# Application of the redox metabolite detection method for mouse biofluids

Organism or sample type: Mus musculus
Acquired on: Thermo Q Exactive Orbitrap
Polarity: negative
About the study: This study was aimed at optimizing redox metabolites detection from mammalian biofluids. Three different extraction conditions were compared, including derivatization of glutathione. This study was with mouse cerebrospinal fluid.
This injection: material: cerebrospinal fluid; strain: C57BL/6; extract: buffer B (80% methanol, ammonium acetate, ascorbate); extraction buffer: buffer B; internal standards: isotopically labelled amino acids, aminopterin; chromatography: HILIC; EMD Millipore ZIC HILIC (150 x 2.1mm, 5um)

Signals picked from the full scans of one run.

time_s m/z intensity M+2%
1164 715.756 3.7e4 -
1164 194.082 3.1e4 -
1164 580.814 2.8e4 -
1164 156.908 2.1e4 -
1164 153.092 2.0e4 -
1164 227.071 2.0e4 -
1164 620.786 1.9e4 -
1164 692.768 1.9e4 -
1166 864.723 6.3e4 -
1166 375.869 2.4e4 -
1166 898.708 2.1e4 -
1166 166.023 1.8e4 -
1166 601.800 1.8e4 -
1166 236.174 1.6e4 -
1166 373.885 1.6e4 -
1167 439.863 5.7e4 -
1167 438.866 3.0e4 -
1167 207.953 2.9e4 -
1167 821.720 2.8e4 -
1167 842.723 2.7e4 -
1167 199.098 2.5e4 -
1167 780.745 2.5e4 -
1167 674.781 2.3e4 -
1167 212.002 2.2e4 -
1167 462.849 1.8e4 -
1169 233.191 1.6e4 -
1169 629.787 4.1e4 -
1169 906.697 2.6e4 -
1169 737.762 2.6e4 -
1169 83.014 2.4e4 -
1169 418.867 1.8e4 -
1169 86.025 1.6e4 -
1169 239.140 1.6e4 -
1170 651.793 2.5e4 -
1170 609.791 5.3e4 -
1170 898.210 4.2e4 -
1170 863.725 2.5e4 -
1170 399.884 2.4e4 -
1170 157.051 2.1e4 -
1170 896.710 2.0e4 -
1170 128.997 2.0e4 -
1170 277.145 1.5e4 -
1172 666.282 5.5e4 -
1172 852.717 4.3e4 -
1172 664.783 2.7e4 -
1172 909.370 2.3e4 -
1172 927.685 2.2e4 -
1172 116.035 2.1e4 -
1172 683.776 2.1e4 -
1172 313.918 2.1e4 -
1172 134.973 2.0e4 -
1172 370.889 1.9e4 -
1172 149.061 1.8e4 -
1172 123.045 1.5e4 -
1173 686.781 3.7e4 -
1173 788.738 6.8e4 -
1173 970.688 6.4e4 -
1173 229.935 5.2e4 -
1173 368.884 4.9e4 -
1173 792.246 4.6e4 -
1173 845.730 4.4e4 -
1173 598.810 4.0e4 -
1173 704.778 3.6e4 -
1173 134.047 3.5e4 -
1173 739.763 3.4e4 -
1173 518.850 2.9e4 -
1173 614.803 2.9e4 -
1173 654.786 2.7e4 -
1173 293.920 2.2e4 -
1173 131.071 2.0e4 -
1173 125.097 1.8e4 -
1173 580.312 1.7e4 -
1173 156.908 1.6e4 -
1175 983.677 6.7e4 -
1175 825.231 5.7e4 -
1175 772.250 5.0e4 -
1175 966.017 4.7e4 -
1175 613.300 4.7e4 -
1175 874.704 3.4e4 -
1175 931.028 2.5e4 -
1175 232.925 2.2e4 -
1175 187.955 2.2e4 -
1175 860.719 2.2e4 -
1175 105.936 2.1e4 -
1175 355.873 2.0e4 -
1175 133.066 1.5e4 -
1176 578.814 2.7e4 -
1176 732.095 6.2e4 -
1176 944.026 5.7e4 -
1176 931.697 5.3e4 -
1176 894.702 3.7e4 -
1176 419.867 2.7e4 -
1176 127.040 2.4e4 -
1176 165.997 2.4e4 -
1176 842.721 2.1e4 -
1176 508.836 2.1e4 -
1176 249.171 2.1e4 -
1176 112.999 1.9e4 -
1176 123.009 1.7e4 -
1176 126.020 1.7e4 -
1178 402.873 3.4e4 -
1178 220.147 3.1e4 -
1178 789.741 3.0e4 -
1178 547.828 2.8e4 -
1178 253.927 2.6e4 -
1178 822.724 2.5e4 -
1178 951.193 2.4e4 -
1178 886.709 2.3e4 -
1178 96.009 2.3e4 -
1178 916.702 1.9e4 -
1178 190.955 1.9e4 -
1178 199.098 1.9e4 -
1178 91.639 1.8e4 -
1178 91.638 1.8e4 -
1179 453.850 8.1e4 -
1179 800.733 3.3e4 -
1179 792.746 3.1e4 -
1179 101.989 3.0e4 -
1179 93.019 2.9e4 -
1179 125.061 2.3e4 -
1179 167.038 2.1e4 -
1179 932.697 1.9e4 -
1179 270.942 1.7e4 -
1179 153.031 1.6e4 -
1181 767.418 8.7e4 -
1181 401.370 8.6e4 -
1181 80.012 7.2e4 -
1181 526.828 4.7e4 -
1181 898.709 4.3e4 -
1181 560.317 4.0e4 -
1181 825.063 3.7e4 -
1181 116.035 2.9e4 -
1181 836.057 2.6e4 -
1181 202.953 2.6e4 -
1181 830.732 2.3e4 -
1181 299.044 2.3e4 -
1181 228.205 2.3e4 -
1181 83.014 2.1e4 -
1181 232.925 2.0e4 -
1181 228.920 1.8e4 -
1181 151.077 1.7e4 -
1181 326.188 1.7e4 -
1181 213.143 1.6e4 -
1182 633.297 4.9e4 -
1182 644.787 1.6e4 -
1182 246.942 5.6e4 -
1182 719.266 4.9e4 -
1182 735.752 3.9e4 -
1182 111.045 2.4e4 -
1182 221.182 2.2e4 -
1182 754.422 2.0e4 -
1182 164.964 1.9e4 -
1184 696.773 2.8e4 -
1184 348.388 7.8e4 -
1184 662.772 5.1e4 -
1184 873.717 5.0e4 -
1184 314.900 4.5e4 -
1184 230.936 4.0e4 -
1184 189.943 3.9e4 -
1184 171.961 3.8e4 -
1184 825.398 3.6e4 -
1184 931.195 3.4e4 -
1184 194.082 2.9e4 -
1184 909.037 2.4e4 -
1184 190.944 2.2e4 -
1184 947.684 2.2e4 -
1184 133.066 1.8e4 -
1184 237.932 1.5e4 -
1185 684.781 3.1e4 -
1185 895.373 8.3e4 -
1185 480.853 3.5e4 -
1185 384.876 3.3e4 -
1185 442.865 2.8e4 -
1185 359.892 2.4e4 -
1185 852.717 2.3e4 -
1185 153.092 2.2e4 -
1185 183.103 2.1e4 -
1185 208.954 2.1e4 -
1185 866.718 2.1e4 -
1185 125.024 1.8e4 -
1185 143.035 1.8e4 -
1185 472.850 1.8e4 -
1185 166.066 1.6e4 -
1185 157.051 1.6e4 -
1185 280.942 1.6e4 -
1185 204.971 1.6e4 -
1187 754.088 6.6e4 -
1187 758.759 6.5e4 -
1187 683.443 5.2e4 -
1187 878.713 4.3e4 -
1187 441.864 3.8e4 -
1187 336.901 3.3e4 -
1187 931.025 2.9e4 -
1187 100.002 2.5e4 -
1187 757.761 2.4e4 -
1187 154.947 2.3e4 -
1187 375.869 2.1e4 -
1187 211.134 1.8e4 -
1188 845.229 5.1e4 -
1188 772.750 4.6e4 -
1188 760.753 2.4e4 -
1188 694.768 2.3e4 -
1188 194.952 2.0e4 -
1188 580.313 1.8e4 -
1188 91.639 1.7e4 -
1190 825.732 7.9e4 -
1190 686.280 5.3e4 -
1190 878.214 4.1e4 -
1190 633.797 3.8e4 -
1190 505.834 3.4e4 -
1190 874.704 2.7e4 -
1190 822.724 2.3e4 -
1190 228.205 2.1e4 -
1190 233.191 1.8e4 -
1190 169.098 1.7e4 -
1190 223.134 1.7e4 -
1190 389.871 1.7e4 -
1190 351.890 1.6e4 -
1190 166.051 1.5e4 -
1191 484.850 3.4e4 -
1191 277.925 3.3e4 -
1191 348.888 4.5e4 -
1191 841.719 3.8e4 -
1191 102.990 3.3e4 -
1191 768.739 2.7e4 -
1191 492.845 2.5e4 -
1191 601.800 2.2e4 -
1191 859.385 2.1e4 -
1191 96.009 1.9e4 -
1191 465.856 1.6e4 -
1193 368.384 8.1e4 -
1193 739.262 5.3e4 -
1193 503.824 4.6e4 -
1193 507.836 3.9e4 -
1193 640.782 3.6e4 -
1193 212.002 2.9e4 -
1193 112.040 2.8e4 -
1193 767.752 2.7e4 -
1193 125.061 2.3e4 -
1193 951.193 2.2e4 -
1193 256.927 1.9e4 -
1193 284.267 1.8e4 -
1193 631.798 1.8e4 -
1193 335.398 1.8e4 -
1193 199.134 1.8e4 -
1193 190.944 1.8e4 -
1194 151.076 1.7e4 -
1196 386.881 7.5e4 -
1196 333.899 3.0e4 -
1196 303.903 2.9e4 -
1196 241.145 2.4e4 -
1196 865.377 2.0e4 -
1196 538.820 1.7e4 -
1197 621.798 1.8e4 -
1198 412.886 4.1e4 -
1198 746.749 3.5e4 -
1198 403.875 3.4e4 -
1198 134.047 3.0e4 -
1198 799.732 2.4e4 -
1198 821.720 2.4e4 -
1198 832.716 2.3e4 -
1198 659.781 2.0e4 -
1198 580.813 1.7e4 -
1198 159.103 1.6e4 -
1199 673.770 3.6e4 -
1199 336.889 3.3e4 -
1199 495.835 3.0e4 -
1199 350.893 2.4e4 -
1199 338.885 2.0e4 -
1201 311.891 6.5e4 -
1201 693.766 3.9e4 -
1201 620.786 3.6e4 -
1201 726.751 3.5e4 -
1201 199.098 2.5e4 -
1201 779.735 2.4e4 -
1201 470.838 2.0e4 -
1201 127.040 2.0e4 -
1201 227.072 1.9e4 -
1201 424.853 1.7e4 -
1202 240.950 3.1e4 -
1202 946.671 2.8e4 -
1202 391.867 2.8e4 -
1202 456.857 2.7e4 -
1202 461.838 1.8e4 -
1202 113.036 1.8e4 -
1202 444.848 1.7e4 -
1202 370.889 1.6e4 -
1202 494.832 1.5e4 -
1203 291.895 6.1e4 -
1204 355.872 8.7e4 -
1204 562.800 5.7e4 -
1204 840.705 4.0e4 -
1204 178.096 3.2e4 -
1204 668.765 2.8e4 -
1204 648.769 2.5e4 -
1204 567.803 2.3e4 -
1204 418.866 2.1e4 -
1204 151.076 1.9e4 -
1204 637.774 1.8e4 -
1204 564.794 1.6e4 -
1204 584.791 1.5e4 -
1205 434.843 4.8e4 -
1205 734.738 2.9e4 -
1205 134.047 2.7e4 -
1205 338.885 2.4e4 -
1205 458.829 2.4e4 -
1205 670.759 2.1e4 -
1205 406.881 2.0e4 -
1205 606.779 2.0e4 -
1205 462.849 1.9e4 -
1205 130.051 1.9e4 -
1205 538.802 1.9e4 -
1205 464.844 1.6e4 -
1205 690.758 1.5e4 -
1206 522.806 6.6e4 -
1206 488.828 2.2e4 -
1206 531.806 1.7e4 -
1207 628.772 7.3e4 -
1207 372.861 2.7e4 -
1207 425.842 2.5e4 -
1207 300.917 2.3e4 -
1207 405.847 2.2e4 -
1207 587.797 1.9e4 -
1207 340.909 1.8e4 -
1207 452.836 1.7e4 -
1208 456.835 8.9e4 -
1208 358.881 1.5e4 -
1208 375.869 6.1e4 -
1208 856.680 2.0e4 -
1208 363.861 2.0e4 -
1208 169.098 1.9e4 -
1208 368.872 1.5e4 -
1208 454.840 1.5e4 -
1210 352.894 2.4e4 -
1210 187.061 1.7e4 -
1210 167.038 1.6e4 -
1210 504.802 1.6e4 -
1210 516.789 1.5e4 -
1211 93.019 2.6e4 -
1211 134.047 2.5e4 -
1211 165.997 2.2e4 -
1211 404.840 2.1e4 -
1211 372.067 1.9e4 -
1211 413.834 1.6e4 -
1211 622.756 1.6e4 -
1211 422.857 1.6e4 -
1211 128.997 1.6e4 -
1211 221.155 1.6e4 -
1213 265.148 5.5e4 -
1213 234.945 3.5e4 -
1213 388.867 2.9e4 -
1213 538.779 2.9e4 -
1213 207.139 2.3e4 -
1213 352.865 2.3e4 -
1213 322.895 2.2e4 -
1213 246.904 2.1e4 -
1213 297.153 2.0e4 -
1213 213.143 1.8e4 -
1213 105.056 1.8e4 -
1213 360.851 1.7e4 -
1214 316.893 3.4e4 -
1214 450.817 2.2e4 -
1214 424.830 2.0e4 -
1214 380.848 2.0e4 -
1214 578.773 1.9e4 -
1214 96.985 1.6e4 -
1215 382.865 2.1e4 -
1216 410.825 3.4e4 -
1216 170.082 1.5e4 -
1216 371.849 1.5e4 -
1217 366.844 8.6e4 -
1217 432.816 7.1e4 -
1217 472.809 4.0e4 -
1217 221.182 3.0e4 -
1217 227.072 1.8e4 -
1217 328.888 1.7e4 -
1219 199.134 1.9e4 -
1219 466.791 1.9e4 -
1219 376.860 1.6e4 -
1220 200.942 4.7e4 -
1220 113.036 1.9e4 -
1220 108.045 1.9e4 -
1220 514.772 1.7e4 -
1222 163.077 1.5e4 -
1222 191.020 1.5e4 -
1223 278.881 2.8e4 -
1223 155.071 2.4e4 -
1223 183.103 2.2e4 -
1223 284.268 1.7e4 -
1223 151.051 1.7e4 -
1224 298.877 1.7e4 -
1225 112.040 2.8e4 -
1225 368.842 1.6e4 -
1226 448.790 4.6e4 -
1226 134.047 2.6e4 -
1226 450.789 1.9e4 -
1226 163.040 1.9e4 -
1226 211.134 1.6e4 -
1226 154.972 1.5e4 -
1227 306.985 4.6e4 -
